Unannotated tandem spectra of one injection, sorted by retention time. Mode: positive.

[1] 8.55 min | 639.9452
89.0604 = 20 / 127.1462 = 20 / 131.0808 = 20 / 133.0840 = 64 / 145.0762 = 20 / 151.1095 = 20 /
155.1021 = 20 / 177.1096 = 25 / 188.1053 = 20 / 209.1961 = 20 / 211.1530 = 21 / 213.1132 = 22 /
215.1758 = 20 / 229.1058 = 20 / 232.1321 = 26 / 281.1977 = 21 / 283.1933 = 23 / 284.2328 = 22 /
306.8704 = 27 / 313.2708 = 22 / 341.3519 = 20 / 377.1515 = 32 / 386.2162 = 24 / 402.2965 = 60 /
461.7753 = 20 / 499.3510 = 21 / 500.3377 = 24 / 576.3934 = 22 / 601.3666 = 22 / 615.8536 = 21 /
629.4526 = 51 / 631.4193 = 33 / 637.4717 = 34 / 637.9763 = 32 / 638.4448 = 31 / 639.9478 = 100

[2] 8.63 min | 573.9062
85.1027 = 53 / 89.0594 = 56 / 101.0250 = 47 / 114.0606 = 49 / 135.1197 = 45 / 164.9688 = 44 /
179.1008 = 52 / 187.1112 = 48 / 210.1142 = 41 / 221.1420 = 46 / 243.1438 = 61 / 249.1538 = 60 /
265.1616 = 53 / 273.1946 = 55 / 301.1786 = 47 / 305.1591 = 53 / 310.2889 = 47 / 317.1868 = 42 /
318.7040 = 53 / 367.3136 = 59 / 375.2503 = 45 / 401.6585 = 46 / 413.2309 = 50 / 423.4487 = 53 /
439.2575 = 46 / 463.3451 = 48 / 486.9808 = 55 / 536.9992 = 51 / 557.4319 = 46 / 559.4520 = 48 /
564.4379 = 50 / 565.3829 = 100 / 565.4207 = 71 / 565.9124 = 47 / 566.3921 = 43 / 571.4162 = 68

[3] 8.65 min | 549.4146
89.0576 = 59 / 99.0486 = 79 / 115.1097 = 47 / 146.0979 = 67 / 170.9379 = 52 / 185.0746 = 59 /
188.0969 = 71 / 233.1129 = 68 / 243.1500 = 64 / 249.1476 = 65 / 263.1616 = 69 / 268.1775 = 64 /
283.1845 = 65 / 295.2260 = 47 / 301.2234 = 47 / 357.2188 = 84 / 383.2602 = 64 / 399.8636 = 60 /
406.2513 = 57 / 414.7547 = 53 / 421.2507 = 51 / 490.3383 = 47 / 516.8531 = 100 / 527.8253 = 47 /
528.8031 = 53 / 531.5724 = 55 / 536.9854 = 62 / 538.3729 = 54 / 540.4968 = 63 / 540.9035 = 60 /
541.4028 = 65 / 541.8889 = 56 / 543.3754 = 72 / 546.4070 = 48 / 547.3698 = 54 / 549.4164 = 53

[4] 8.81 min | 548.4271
115.0769 = 17 / 115.1120 = 46 / 117.0955 = 14 / 134.1189 = 15 / 148.0849 = 14 / 152.1549 = 16 /
163.1078 = 14 / 168.0344 = 14 / 173.1525 = 100 / 175.1291 = 15 / 177.1510 = 14 / 178.1180 = 15 /
185.1322 = 14 / 205.1475 = 16 / 214.1549 = 65 / 221.0802 = 14 / 227.0584 = 13 / 231.1964 = 23 /
233.1745 = 22 / 242.9210 = 13 / 243.1719 = 18 / 261.7096 = 14 / 269.7148 = 14 / 272.1942 = 13 /
281.2046 = 14 / 301.7244 = 15 / 311.1479 = 14 / 311.2972 = 18 / 330.7405 = 15 / 332.1665 = 15 /
385.2560 = 16 / 463.3576 = 17 / 538.4014 = 14 / 542.3887 = 24 / 543.3973 = 14 / 546.3745 = 15

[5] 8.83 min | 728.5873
133.0892 = 29 / 147.0562 = 23 / 161.1159 = 25 / 171.1378 = 36 / 183.2110 = 27 / 190.1341 = 23 /
198.1302 = 22 / 205.1249 = 24 / 211.1389 = 25 / 217.1725 = 27 / 245.9921 = 23 / 246.0794 = 24 /
267.1646 = 35 / 323.2743 = 23 / 337.1016 = 24 / 383.2845 = 24 / 429.2250 = 29 / 429.2580 = 23 /
436.4088 = 33 / 467.3720 = 22 / 475.2656 = 24 / 495.3839 = 27 / 496.7210 = 22 / 500.2674 = 26 /
561.3876 = 24 / 633.4327 = 25 / 648.4961 = 28 / 665.4687 = 22 / 690.6464 = 22 / 717.9791 = 23 /
725.4613 = 27 / 725.5076 = 25 / 726.4040 = 24 / 726.5043 = 38 / 726.5696 = 52 / 728.5884 = 100

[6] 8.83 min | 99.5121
90.5063 = 45 / 97.0087 = 47 / 99.5139 = 100

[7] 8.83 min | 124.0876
83.0613 = 13 / 117.9275 = 8 / 124.0872 = 100

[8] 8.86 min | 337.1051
135.1270 = 16 / 183.1734 = 39 / 284.0390 = 25 / 289.1274 = 21 / 297.3244 = 23 / 301.2553 = 9 /
302.7997 = 22 / 313.9740 = 26 / 317.0532 = 22 / 321.3044 = 8 / 337.1060 = 100

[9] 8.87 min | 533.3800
105.0671 = 4 / 107.0859 = 4 / 109.1010 = 4 / 174.9985 = 6 / 184.8938 = 3 / 193.1225 = 3 /
194.0934 = 4 / 195.2028 = 4 / 226.2145 = 5 / 242.8436 = 4 / 251.1414 = 5 / 272.2004 = 3 /
278.1428 = 3 / 283.1682 = 4 / 295.2880 = 4 / 303.1903 = 4 / 304.3094 = 4 / 307.2225 = 4 /
341.1209 = 4 / 365.9058 = 4 / 371.2260 = 3 / 390.3099 = 3 / 391.2177 = 3 / 435.2879 = 3 /
461.3401 = 4 / 463.3534 = 3 / 470.3418 = 3 / 473.3646 = 3 / 497.3057 = 3 / 498.4323 = 4 /
530.3137 = 3 / 530.8356 = 3 / 531.3167 = 3 / 531.3577 = 5 / 531.3834 = 6 / 533.3832 = 100

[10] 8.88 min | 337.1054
95.0828 = 28 / 141.0934 = 20 / 143.0839 = 28 / 168.0395 = 5 / 199.1415 = 27 / 200.9664 = 14 /
206.0854 = 14 / 215.8939 = 19 / 276.9041 = 22 / 289.1102 = 28 / 303.6959 = 11 / 319.2832 = 16 /
321.2399 = 22 / 327.8438 = 30 / 335.1838 = 18 / 335.2279 = 22 / 337.1029 = 100

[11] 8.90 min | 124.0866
93.9521 = 9 / 124.0870 = 100

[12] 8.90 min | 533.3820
101.0670 = 7 / 105.0670 = 5 / 121.1024 = 6 / 143.1028 = 5 / 158.9630 = 5 / 164.1147 = 6 /
169.2011 = 4 / 175.1351 = 5 / 179.0983 = 5 / 203.0571 = 6 / 210.0914 = 4 / 223.1303 = 6 /
227.1961 = 6 / 230.1602 = 4 / 233.1162 = 5 / 251.1160 = 6 / 266.1372 = 5 / 277.1389 = 4 /
279.1535 = 7 / 279.2378 = 8 / 283.1781 = 5 / 298.2879 = 5 / 341.3447 = 4 / 363.1538 = 7 /
401.2168 = 5 / 405.3207 = 4 / 419.1606 = 5 / 420.6883 = 5 / 449.3520 = 5 / 485.4252 = 4 /
493.3456 = 5 / 497.4206 = 5 / 515.1331 = 5 / 516.5418 = 5 / 518.3959 = 5 / 533.3799 = 100

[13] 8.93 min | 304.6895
85.1029 = 30 / 95.0906 = 38 / 139.9932 = 51 / 141.9809 = 22 / 159.0784 = 28 / 171.9716 = 45 /
173.0903 = 26 / 187.1170 = 35 / 189.1594 = 26 / 192.1871 = 34 / 201.1384 = 24 / 203.1083 = 27 /
204.8515 = 28 / 205.1276 = 27 / 211.1504 = 29 / 213.0873 = 26 / 221.1246 = 22 / 242.1564 = 25 /
243.1132 = 26 / 261.9541 = 28 / 263.8979 = 21 / 264.9097 = 27 / 265.1556 = 21 / 272.1621 = 47 /
273.1820 = 45 / 278.0566 = 28 / 280.1656 = 22 / 287.2010 = 23 / 291.6781 = 21 / 293.1827 = 100 /
293.6858 = 36 / 294.1770 = 26

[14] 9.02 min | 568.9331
100.0822 = 33 / 102.9202 = 30 / 115.1127 = 75 / 117.0893 = 93 / 159.1461 = 32 / 164.9248 = 37 /
173.1570 = 49 / 174.1606 = 36 / 175.1341 = 100 / 183.1060 = 41 / 185.1345 = 39 / 214.1568 = 38 /
231.1977 = 42 / 233.1819 = 39 / 239.1188 = 34 / 243.1800 = 32 / 249.2055 = 36 / 262.1279 = 36 /
281.2511 = 36 / 295.1921 = 34 / 298.7381 = 44 / 299.2812 = 32 / 303.9871 = 37 / 311.2357 = 36 /
323.2491 = 33 / 347.2765 = 33 / 355.1559 = 30 / 395.3727 = 30 / 427.3142 = 48 / 533.4543 = 32 /
539.5046 = 33 / 543.3810 = 48 / 546.4949 = 32 / 553.3618 = 32 / 565.3224 = 31 / 566.8786 = 34

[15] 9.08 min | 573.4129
105.0731 = 11 / 113.0607 = 13 / 125.0322 = 17 / 133.0916 = 20 / 151.1534 = 16 / 155.0868 = 14 /
159.1133 = 16 / 173.1492 = 12 / 174.9851 = 13 / 182.8691 = 12 / 196.1286 = 15 / 201.1409 = 12 /
215.1670 = 12 / 217.0959 = 12 / 219.1070 = 14 / 235.1267 = 20 / 255.2311 = 14 / 265.2783 = 12 /
269.2465 = 12 / 279.2277 = 11 / 311.1231 = 15 / 317.1713 = 66 / 318.1763 = 30 / 319.1941 = 12 /
337.1229 = 12 / 342.2008 = 13 / 517.2692 = 16 / 517.4230 = 15 / 519.4418 = 14 / 527.9855 = 14 /
537.5018 = 16 / 548.4897 = 14 / 567.2945 = 13 / 571.3833 = 13 / 571.4632 = 13 / 573.4059 = 100

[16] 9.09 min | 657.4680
97.1035 = 35 / 117.0868 = 28 / 125.0567 = 28 / 175.1114 = 44 / 181.0804 = 28 / 208.1135 = 24 /
211.0926 = 31 / 218.1105 = 26 / 225.1630 = 27 / 239.2323 = 26 / 270.2292 = 28 / 272.2625 = 33 /
278.3248 = 25 / 307.2656 = 29 / 323.2737 = 31 / 345.7773 = 30 / 349.1865 = 24 / 401.1887 = 25 /
401.2312 = 39 / 411.3602 = 29 / 439.3658 = 23 / 446.3605 = 24 / 455.3568 = 25 / 486.3672 = 26 /
506.3363 = 24 / 511.3817 = 25 / 522.1002 = 33 / 552.3795 = 29 / 559.4288 = 34 / 579.4136 = 32 /
585.3769 = 25 / 624.4874 = 31 / 654.5255 = 31 / 654.7875 = 28 / 655.4997 = 48 / 657.4711 = 100

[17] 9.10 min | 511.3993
85.1027 = 9 / 107.0836 = 11 / 113.0332 = 7 / 121.0695 = 12 / 127.0766 = 7 / 134.0473 = 7 /
140.0655 = 8 / 142.9396 = 14 / 151.1094 = 8 / 164.9203 = 10 / 188.9103 = 8 / 200.9971 = 7 /
209.1184 = 17 / 211.1298 = 8 / 232.1336 = 7 / 247.1747 = 7 / 254.1460 = 8 / 279.2441 = 8 /
286.2639 = 7 / 295.1816 = 9 / 306.1288 = 8 / 381.3257 = 13 / 430.3120 = 6 / 441.2868 = 8 /
441.3193 = 7 / 465.7664 = 8 / 469.2423 = 7 / 491.8185 = 7 / 492.6609 = 8 / 493.4040 = 7 /
494.4562 = 6 / 508.4496 = 7 / 508.5841 = 13 / 509.2165 = 9 / 509.3350 = 9 / 511.3988 = 100

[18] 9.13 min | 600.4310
81.0301 = 35 / 81.0730 = 37 / 95.0847 = 41 / 99.0823 = 35 / 101.0972 = 35 / 115.1112 = 99 /
116.1123 = 59 / 117.0908 = 63 / 140.0797 = 34 / 149.1002 = 49 / 173.1528 = 100 / 185.1330 = 86 /
195.1528 = 34 / 203.1620 = 62 / 214.1593 = 44 / 215.2721 = 44 / 233.1801 = 40 / 234.1753 = 63 /
241.2074 = 50 / 243.1748 = 57 / 251.1129 = 38 / 255.1570 = 38 / 269.7198 = 37 / 270.2000 = 37 /
270.7068 = 39 / 283.2685 = 57 / 328.7622 = 37 / 347.2726 = 62 / 429.2885 = 63 / 465.3451 = 37 /
489.3225 = 36 / 540.2803 = 35 / 545.3843 = 39 / 582.4374 = 39 / 584.4734 = 40 / 598.4456 = 48

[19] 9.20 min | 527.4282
134.9975 = 9 / 140.0163 = 10 / 142.9338 = 8 / 150.1385 = 8 / 161.0174 = 3 / 175.1352 = 8 /
178.9175 = 6 / 190.1422 = 7 / 190.9022 = 6 / 208.9204 = 4 / 209.9244 = 10 / 210.1174 = 9 /
255.1488 = 8 / 306.8881 = 9 / 314.1146 = 5 / 316.3029 = 7 / 319.2690 = 9 / 352.8070 = 7 /
355.2945 = 6 / 355.7743 = 4 / 360.1448 = 6 / 379.9561 = 4 / 434.1315 = 3 / 456.3535 = 6 /
457.3266 = 7 / 458.8242 = 8 / 487.3897 = 6 / 493.3988 = 5 / 509.4236 = 5 / 511.2335 = 9 /
511.2874 = 10 / 512.3067 = 7 / 525.4053 = 18 / 525.6088 = 6 / 525.7455 = 3 / 527.4283 = 100

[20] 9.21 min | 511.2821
90.9759 = 15 / 99.0468 = 17 / 101.0591 = 19 / 109.1197 = 22 / 113.0591 = 23 / 123.1213 = 21 /
126.0882 = 26 / 129.0611 = 14 / 133.1009 = 17 / 134.1051 = 24 / 142.9386 = 100 / 147.1212 = 15 /
160.9525 = 23 / 163.1154 = 16 / 175.1142 = 16 / 191.1413 = 16 / 193.1336 = 17 / 208.0392 = 20 /
208.9175 = 17 / 211.1348 = 51 / 211.1648 = 21 / 212.1307 = 19 / 216.9263 = 21 / 226.9536 = 18 /
283.1649 = 15 / 308.8134 = 14 / 399.1808 = 15 / 441.2893 = 14 / 445.8068 = 16 / 450.3895 = 16 /
469.3679 = 14 / 476.2842 = 17 / 508.4325 = 14 / 508.5798 = 14 / 508.8001 = 19 / 511.2823 = 29

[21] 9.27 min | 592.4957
80.9531 = 19 / 159.1285 = 19 / 173.1284 = 13 / 225.1155 = 20 / 241.2137 = 21 / 243.1721 = 14 /
252.1221 = 15 / 259.9758 = 18 / 265.1005 = 15 / 281.1446 = 14 / 302.1908 = 32 / 307.2015 = 14 /
333.2072 = 33 / 334.2313 = 21 / 336.7072 = 23 / 338.8153 = 15 / 355.0697 = 13 / 367.1922 = 14 /
380.7586 = 19 / 383.3698 = 14 / 429.3771 = 30 / 483.7669 = 18 / 493.3414 = 14 / 536.7007 = 15 /
572.2110 = 18 / 574.4863 = 19 / 584.3726 = 24 / 589.4291 = 14 / 589.5260 = 14 / 589.7577 = 20 /
590.0715 = 20 / 590.3758 = 14 / 590.4695 = 15 / 592.4997 = 100

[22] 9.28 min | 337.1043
91.9588 = 42 / 190.8967 = 34 / 237.1738 = 31 / 251.9075 = 39 / 256.2646 = 32 / 303.1626 = 30 /
306.9159 = 48 / 335.1916 = 68 / 337.1053 = 100

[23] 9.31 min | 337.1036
96.0857 = 12 / 114.0905 = 21 / 146.9958 = 22 / 153.1324 = 15 / 190.9036 = 19 / 209.0899 = 18 /
219.8729 = 15 / 270.8442 = 5 / 282.1822 = 23 / 286.0356 = 25 / 288.2387 = 21 / 301.0583 = 28 /
301.8142 = 19 / 306.1780 = 16 / 335.2169 = 18 / 337.1033 = 100

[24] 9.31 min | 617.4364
128.9888 = 16 / 130.9947 = 9 / 140.0680 = 12 / 155.0894 = 9 / 173.0971 = 9 / 175.1326 = 16 /
195.0973 = 9 / 201.0565 = 12 / 207.2285 = 10 / 234.1221 = 9 / 245.1507 = 10 / 255.1551 = 13 /
255.2250 = 13 / 259.1655 = 10 / 269.2452 = 34 / 269.2761 = 13 / 283.2626 = 9 / 284.8232 = 11 /
307.0378 = 11 / 307.1562 = 9 / 319.1305 = 9 / 321.1722 = 14 / 333.0185 = 9 / 333.1708 = 24 /
334.1731 = 10 / 377.2263 = 12 / 400.7273 = 9 / 411.3747 = 15 / 415.4004 = 11 / 427.3672 = 10 /
559.3934 = 12 / 571.4171 = 10 / 586.9512 = 13 / 615.4232 = 16 / 615.4828 = 13 / 617.4388 = 100

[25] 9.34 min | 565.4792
90.9815 = 15 / 101.0670 = 8 / 133.0915 = 11 / 150.8139 = 7 / 151.1046 = 12 / 156.1383 = 13 /
157.0936 = 8 / 177.1111 = 8 / 179.1036 = 9 / 184.8855 = 11 / 193.1223 = 9 / 199.0291 = 9 /
217.1545 = 8 / 226.9480 = 11 / 255.2311 = 8 / 256.2389 = 8 / 260.0558 = 8 / 265.1748 = 11 /
282.2790 = 10 / 282.8235 = 8 / 315.0593 = 13 / 329.2488 = 12 / 333.2541 = 8 / 353.3035 = 10 /
360.3180 = 10 / 360.7483 = 7 / 542.4216 = 7 / 545.4302 = 7 / 554.8352 = 7 / 556.7896 = 12 /
562.4030 = 17 / 562.4517 = 9 / 562.5554 = 9 / 563.4243 = 20 / 563.5006 = 10 / 565.4827 = 100

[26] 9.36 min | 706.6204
97.1017 = 21 / 99.1200 = 19 / 125.0568 = 20 / 133.0986 = 21 / 135.0853 = 21 / 151.9955 = 19 /
157.1237 = 24 / 180.0708 = 21 / 191.1495 = 21 / 199.1948 = 17 / 208.9175 = 16 / 256.2232 = 18 /
269.2472 = 100 / 270.2510 = 21 / 283.2645 = 82 / 283.3221 = 17 / 284.2708 = 41 / 285.2642 = 21 /
297.2759 = 34 / 298.2743 = 20 / 306.1502 = 18 / 308.3245 = 17 / 314.2767 = 20 / 341.7270 = 21 /
383.1519 = 19 / 404.0692 = 16 / 439.4329 = 18 / 447.2771 = 17 / 449.2805 = 22 / 536.3876 = 17 /
543.6729 = 23 / 640.8234 = 18 / 679.4798 = 17 / 702.9859 = 19 / 704.5059 = 23 / 706.6224 = 63

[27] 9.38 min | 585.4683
99.1200 = 4 / 164.1479 = 3 / 176.1021 = 4 / 211.0926 = 3 / 214.1595 = 4 / 221.1926 = 3 /
225.1573 = 3 / 226.9446 = 3 / 250.8674 = 3 / 252.8802 = 3 / 255.2695 = 3 / 261.1375 = 3 /
269.1489 = 3 / 281.2434 = 3 / 295.1958 = 3 / 298.2709 = 3 / 306.2685 = 3 / 329.2094 = 3 /
342.2858 = 3 / 352.8481 = 4 / 367.4095 = 3 / 369.7910 = 3 / 387.7965 = 3 / 397.3513 = 5 /
411.3605 = 4 / 412.3766 = 3 / 438.7914 = 4 / 484.2130 = 3 / 500.5917 = 3 / 509.9981 = 3 /
522.4324 = 3 / 543.4319 = 3 / 548.4437 = 3 / 563.3908 = 3 / 583.4522 = 7 / 585.4704 = 100

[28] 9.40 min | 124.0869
123.0930 = 17 / 123.8479 = 6 / 123.9629 = 7 / 124.0373 = 6 / 124.0865 = 100 / 124.1312 = 3

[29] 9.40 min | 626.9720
99.0822 = 25 / 115.0753 = 21 / 115.1122 = 100 / 117.0910 = 52 / 133.0844 = 21 / 173.1552 = 87 /
175.1303 = 33 / 193.1635 = 19 / 193.2050 = 21 / 214.1556 = 95 / 231.1950 = 40 / 232.1900 = 23 /
233.1799 = 44 / 241.1966 = 27 / 243.1854 = 23 / 272.1918 = 46 / 295.2600 = 18 / 311.2349 = 21 /
326.3043 = 31 / 365.2995 = 36 / 388.2734 = 20 / 398.7710 = 21 / 405.3400 = 24 / 447.7134 = 18 /
483.3735 = 21 / 487.3258 = 21 / 503.3555 = 28 / 530.4498 = 21 / 568.2601 = 19 / 608.5738 = 33 /
623.4537 = 32 / 623.5149 = 26 / 623.6821 = 25 / 624.4370 = 19 / 624.5242 = 41

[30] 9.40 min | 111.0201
100.0184 = 100

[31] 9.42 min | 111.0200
99.5120 = 34 / 100.5068 = 81 / 108.5187 = 70 / 109.4957 = 58 / 111.0237 = 100

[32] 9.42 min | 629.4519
93.0696 = 11 / 109.1029 = 12 / 115.1120 = 49 / 116.1147 = 22 / 117.0903 = 39 / 131.1082 = 14 /
149.9532 = 14 / 173.1559 = 67 / 175.1313 = 19 / 179.1007 = 16 / 185.1340 = 55 / 214.1569 = 100 /
215.1581 = 14 / 216.9229 = 12 / 219.0553 = 21 / 231.1951 = 17 / 233.1727 = 38 / 243.1769 = 23 /
261.2173 = 12 / 270.7227 = 25 / 272.1955 = 20 / 273.1913 = 12 / 281.2625 = 13 / 290.2340 = 12 /
301.2177 = 20 / 313.1986 = 12 / 330.2600 = 13 / 369.2865 = 12 / 371.2318 = 13 / 375.2194 = 15 /
427.3093 = 14 / 491.2850 = 12 / 543.3915 = 20 / 554.4319 = 19 / 559.4073 = 12 / 597.2536 = 12

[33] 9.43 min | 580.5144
90.9795 = 55 / 99.1198 = 52 / 111.1201 = 53 / 127.1494 = 44 / 139.1095 = 56 / 144.0721 = 54 /
151.0800 = 51 / 155.1783 = 96 / 175.1349 = 87 / 175.1533 = 44 / 198.2248 = 58 / 216.9200 = 44 /
239.0630 = 51 / 239.1245 = 70 / 247.2371 = 79 / 280.2581 = 83 / 292.2991 = 45 / 293.1971 = 49 /
294.9459 = 43 / 295.1815 = 49 / 295.2191 = 51 / 297.2780 = 42 / 324.2679 = 45 / 324.2965 = 50 /
333.1340 = 64 / 337.1992 = 52 / 399.3270 = 52 / 427.8658 = 50 / 468.3597 = 51 / 545.5043 = 48 /
548.4147 = 45 / 562.5142 = 83 / 563.4907 = 100 / 563.5287 = 65 / 565.4962 = 43 / 580.5140 = 96

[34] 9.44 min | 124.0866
115.9195 = 8 / 124.0865 = 100

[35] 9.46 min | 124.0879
105.9532 = 7 / 124.0876 = 100

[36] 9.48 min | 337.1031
132.9862 = 21 / 147.9977 = 12 / 213.2178 = 21 / 267.1533 = 14 / 272.8763 = 15 / 308.9740 = 18 /
335.1877 = 17 / 337.1042 = 100

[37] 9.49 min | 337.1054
123.0772 = 11 / 157.1710 = 5 / 168.0343 = 17 / 177.0266 = 14 / 179.1728 = 14 / 185.8871 = 11 /
195.1000 = 13 / 208.9088 = 11 / 265.2494 = 13 / 267.1598 = 11 / 293.9162 = 10 / 321.3040 = 12 /
329.0506 = 11 / 335.1913 = 14 / 337.1023 = 100

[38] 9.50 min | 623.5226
108.0879 = 22 / 115.1129 = 24 / 141.0555 = 20 / 171.1368 = 19 / 173.1545 = 23 / 174.1605 = 16 /
184.8856 = 21 / 199.1685 = 24 / 203.1053 = 21 / 217.1458 = 18 / 223.1333 = 19 / 260.2419 = 20 /
261.2145 = 26 / 269.2487 = 21 / 283.8175 = 19 / 284.8063 = 16 / 289.2385 = 17 / 293.2451 = 25 /
295.2332 = 18 / 335.1768 = 20 / 355.2794 = 18 / 378.7440 = 18 / 409.9284 = 22 / 414.3718 = 18 /
497.3897 = 17 / 585.4734 = 17 / 586.9222 = 21 / 602.4984 = 21 / 606.4035 = 18 / 607.5438 = 21 /
620.4350 = 25 / 620.4937 = 17 / 620.5267 = 17 / 620.9867 = 27 / 621.5057 = 27 / 623.5255 = 100

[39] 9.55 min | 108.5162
105.7487 = 100

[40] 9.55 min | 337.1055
93.1234 = 18 / 125.1323 = 30 / 132.9908 = 16 / 146.9138 = 12 / 151.0973 = 24 / 151.1755 = 8 /
186.0605 = 27 / 236.2469 = 16 / 240.8216 = 8 / 242.8434 = 13 / 295.2161 = 21 / 300.8133 = 19 /
315.0311 = 20 / 319.3186 = 18 / 321.3145 = 21 / 328.2649 = 6 / 335.2167 = 26 / 337.1062 = 100

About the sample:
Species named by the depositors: Homo sapiens
Acquired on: maXis
Preparation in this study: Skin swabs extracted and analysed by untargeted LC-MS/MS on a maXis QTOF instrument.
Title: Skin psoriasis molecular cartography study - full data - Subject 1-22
